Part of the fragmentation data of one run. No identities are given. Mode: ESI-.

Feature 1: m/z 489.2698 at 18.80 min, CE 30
<mass_to_charge>59.014 61.943 79.909 138.091</mass_to_charge>
<height>100 50 42 50</height>

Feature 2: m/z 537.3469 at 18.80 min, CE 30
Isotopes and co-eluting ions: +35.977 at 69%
<mass_to_charge>59.014 61.988 73.147 90.967 96.761</mass_to_charge>
<height>100 58 33 33 42</height>

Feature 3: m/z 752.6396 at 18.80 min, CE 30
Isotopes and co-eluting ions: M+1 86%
<mass_to_charge>87.009 88.919 91.933 251.231 283.324 579.500 662.666 679.951 691.847</mass_to_charge>
<height>82 75 85 79 82 94 94 82 100</height>

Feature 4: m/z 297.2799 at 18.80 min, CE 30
<mass_to_charge>57.419 58.653 121.029 138.251 147.795 297.281</mass_to_charge>
<height>20 19 46 19 23 100</height>

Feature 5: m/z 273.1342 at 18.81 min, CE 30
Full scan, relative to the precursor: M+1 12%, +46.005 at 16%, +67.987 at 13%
<mass_to_charge>59.014 87.009 114.939 213.078 273.136</mass_to_charge>
<height>86 50 32 77 100</height>

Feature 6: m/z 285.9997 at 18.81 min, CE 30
<mass_to_charge>59.014 97.913 110.983 201.980</mass_to_charge>
<height>100 20 18 22</height>

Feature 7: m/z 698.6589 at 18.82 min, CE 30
<mass_to_charge>167.852 242.218 253.220 254.222 366.387 383.358 384.357 385.359 410.401 411.395 412.388 413.393 427.401 428.397 439.404 440.404 455.432 456.436 467.430 468.433 483.563 662.637 680.648 698.658</mass_to_charge>
<height>2 2 2 2 2 2 4 4 2 4 8 6 4 2 2 2 6 5 6 4 2 2 4 100</height>

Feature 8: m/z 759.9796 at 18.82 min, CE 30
<mass_to_charge>152.996 212.021 277.218 278.221 279.234 280.239 303.233 303.275 304.238 305.248 306.254 394.900 439.229 592.498 698.653 699.660 712.288</mass_to_charge>
<height>26 4 23 6 30 5 100 7 15 30 4 4 7 4 6 30 3</height>

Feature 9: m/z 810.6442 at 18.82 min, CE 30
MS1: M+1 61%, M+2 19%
<mass_to_charge>87.009 100.933 110.988 112.986 271.031 571.746 729.767</mass_to_charge>
<height>8 7 8 100 7 7 9</height>

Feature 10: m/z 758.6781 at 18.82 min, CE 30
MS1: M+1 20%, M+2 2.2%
<mass_to_charge>86.617 166.702 304.240</mass_to_charge>
<height>72 100 95</height>

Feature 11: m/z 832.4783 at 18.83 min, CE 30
<mass_to_charge>89.569 102.752 164.826 165.118 195.436</mass_to_charge>
<height>83 100 94 96 87</height>

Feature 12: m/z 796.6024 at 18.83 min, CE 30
<mass_to_charge>102.920 119.129 146.038 158.976 357.125</mass_to_charge>
<height>87 78 76 100 81</height>

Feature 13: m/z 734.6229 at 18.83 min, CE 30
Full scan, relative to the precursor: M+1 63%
<mass_to_charge>350.872 574.530 696.653 697.657 698.658</mass_to_charge>
<height>16 19 100 27 68</height>

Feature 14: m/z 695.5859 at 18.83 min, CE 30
<mass_to_charge>88.040 223.209 241.217 249.223 250.224 253.218 270.243 281.248 350.350 365.380 366.377 367.382 382.373 383.355 392.390 393.392 409.387 410.401 411.383 426.394 438.396 454.425 466.424 549.367 603.592 605.605 634.613 635.619 636.618 678.642</mass_to_charge>
<height>4 7 3 7 5 7 4 5 4 9 7 3 3 11 19 24 4 7 23 8 7 17 13 4 5 10 15 100 4 7</height>

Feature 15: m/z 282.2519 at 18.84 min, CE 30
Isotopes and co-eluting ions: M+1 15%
<mass_to_charge>201.026 229.256 246.176 282.252</mass_to_charge>
<height>8 6 7 100</height>

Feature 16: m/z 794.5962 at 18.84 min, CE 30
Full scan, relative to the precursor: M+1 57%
<mass_to_charge>94.978 100.933 118.018 130.163 158.976 224.810 322.763</mass_to_charge>
<height>31 100 35 37 63 32 33</height>

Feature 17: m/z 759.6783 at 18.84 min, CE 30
<mass_to_charge>90.897 152.996 277.218 279.233 280.238 303.233 303.275 304.236 305.248 306.251 439.225 699.654</mass_to_charge>
<height>3 23 24 26 6 100 6 18 28 6 9 18</height>

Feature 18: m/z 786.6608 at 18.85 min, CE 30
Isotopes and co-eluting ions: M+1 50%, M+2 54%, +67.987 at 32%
<mass_to_charge>121.030 281.245 330.796 430.325 474.041</mass_to_charge>
<height>100 76 70 69 71</height>

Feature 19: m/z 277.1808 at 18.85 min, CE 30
<mass_to_charge>59.014 217.109 272.732 277.183</mass_to_charge>
<height>37 26 22 100</height>

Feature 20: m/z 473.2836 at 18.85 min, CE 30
<mass_to_charge>59.014 93.070 102.008 159.949 229.178 244.808 473.281</mass_to_charge>
<height>26 7 8 8 7 7 100</height>

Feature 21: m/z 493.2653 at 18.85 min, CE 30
<mass_to_charge>59.014 69.907 144.923 356.979 420.714</mass_to_charge>
<height>100 45 52 47 47</height>

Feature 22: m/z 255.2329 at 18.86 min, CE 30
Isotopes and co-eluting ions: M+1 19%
<mass_to_charge>173.046 255.233</mass_to_charge>
<height>1 100</height>

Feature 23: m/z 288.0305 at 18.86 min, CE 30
<mass_to_charge>59.014 185.962 203.973 227.973 228.980</mass_to_charge>
<height>100 6 12 17 5</height>

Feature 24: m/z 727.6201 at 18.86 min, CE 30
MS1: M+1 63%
<mass_to_charge>121.030 251.193 281.249 667.638</mass_to_charge>
<height>100 24 51 47</height>

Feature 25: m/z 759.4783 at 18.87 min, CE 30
<mass_to_charge>92.862 121.030 152.995 275.202 277.216 279.233 291.760 303.233 303.275 304.238 305.248 439.227 698.658 699.654</mass_to_charge>
<height>4 6 25 7 20 20 4 100 8 18 30 5 16 5</height>

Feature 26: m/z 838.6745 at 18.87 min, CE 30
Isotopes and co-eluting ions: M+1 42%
<mass_to_charge>265.218 279.233 381.375 640.820</mass_to_charge>
<height>24 100 38 12</height>

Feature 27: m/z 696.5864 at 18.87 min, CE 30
<mass_to_charge>225.224 241.218 253.217 270.246 281.253 337.347 349.345 365.381 383.354 392.390 408.384 410.401 411.384 426.397 438.398 454.425 466.423 588.613 604.603 636.630 637.630 678.639</mass_to_charge>
<height>3 6 6 4 4 5 6 9 10 17 4 4 23 7 6 18 12 4 9 100 8 4</height>

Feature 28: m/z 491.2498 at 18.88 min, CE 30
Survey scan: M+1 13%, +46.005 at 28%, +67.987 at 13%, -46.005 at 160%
<mass_to_charge>57.035 59.014 121.030 242.223</mass_to_charge>
<height>34 100 34 36</height>

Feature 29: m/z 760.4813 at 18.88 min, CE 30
<mass_to_charge>152.996 277.219 279.234 303.233 304.237 305.248 306.253 439.226</mass_to_charge>
<height>31 23 30 100 43 43 22 11</height>

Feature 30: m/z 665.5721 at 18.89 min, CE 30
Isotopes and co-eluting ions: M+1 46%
<mass_to_charge>100.933 102.123 597.213</mass_to_charge>
<height>89 88 100</height>

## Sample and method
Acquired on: Thermo Orbitrap ID-X Tribrid
Run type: pooled QC
Method: negative mode lipidomics, C18
This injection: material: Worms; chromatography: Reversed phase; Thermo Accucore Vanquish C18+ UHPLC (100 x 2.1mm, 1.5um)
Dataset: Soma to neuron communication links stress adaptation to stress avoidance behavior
